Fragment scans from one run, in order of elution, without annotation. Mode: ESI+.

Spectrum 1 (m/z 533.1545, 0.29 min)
146.0426   78
184.9986   92
191.9759   173
200.0452   238
237.0253   89
243.0225   81
261.0262   103
277.0010   81
278.0034   84
279.0361   181
281.0712   208
362.0990   1000
363.0992   349
498.5035   141

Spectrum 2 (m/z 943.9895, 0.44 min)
132.9915   150
362.8765   61
549.6934   75
605.7772   135
611.0515   89
696.5750   89
720.7385   126
741.7628   75
765.3629   75
766.8815   56
770.9274   107
775.8254   107
776.7811   75
943.9955   1000

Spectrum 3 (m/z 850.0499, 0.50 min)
181.9519   69
228.9255   66
246.9219   97
280.9422   69
431.9544   92
439.9883   86
559.8784   76
612.7800   81
675.9973   79
695.9829   79
726.9335   86
808.0090   1000
808.1595   74
808.9874   122

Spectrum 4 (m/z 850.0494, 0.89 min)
183.0928   114
235.0462   86
366.0250   94
463.8157   69
500.9950   78
515.9537   69
648.7347   110
693.9862   98
713.2491   106
744.2043   69
746.9109   69
808.0004   1000
809.0060   212
809.9880   127

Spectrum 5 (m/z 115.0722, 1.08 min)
95.0438   78
97.0577   375
98.0669   59
100.9290   55
104.0278   55
107.9440   107
115.0711   1000

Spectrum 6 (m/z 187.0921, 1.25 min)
84.9565   84
90.9433   126
127.9663   112
131.9696   131
143.9945   112
146.9566   122
159.0612   93
160.9765   93
163.0288   122
163.1085   84
163.9452   126
181.9498   164
182.9415   126
187.0923   1000

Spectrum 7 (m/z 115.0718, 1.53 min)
90.9448   59
97.0601   372
104.0043   23
109.0814   29
115.0714   1000

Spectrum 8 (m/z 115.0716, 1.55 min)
75.0190   31
90.9435   268
97.0612   485
115.0727   1000

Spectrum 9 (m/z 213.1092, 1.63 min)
125.9812   208
149.9328   65
172.0724   114
183.9182   49
191.0164   124
195.1212   59
197.1137   88
213.1085   1000

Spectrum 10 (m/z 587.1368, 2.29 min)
177.0162   108
200.1572   99
250.9981   95
288.8705   134
313.0482   172
335.0545   95
387.0447   108
408.0602   99
416.1248   138
455.0977   134
464.3384   108
518.6339   108
584.1575   103
587.1438   1000

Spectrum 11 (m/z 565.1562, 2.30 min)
283.0590   121
284.0670   94
297.0783   43
313.0698   406
314.0751   106
337.0743   136
367.0867   80
379.0850   72
397.0876   118
415.1021   238
416.1044   47
433.1168   386
434.1143   104
565.1602   1000

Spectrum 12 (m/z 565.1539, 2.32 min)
205.0399   84
211.0704   82
283.0581   184
283.0970   76
308.0566   82
313.0710   469
314.0677   76
333.0908   79
352.0904   108
397.1020   134
415.1081   166
433.1161   547
434.1136   176
565.1606   1000

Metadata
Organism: Citrus sinensis
Acquired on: maXis 4G
Run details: material: leaf; extract: ethanol (100%)
Data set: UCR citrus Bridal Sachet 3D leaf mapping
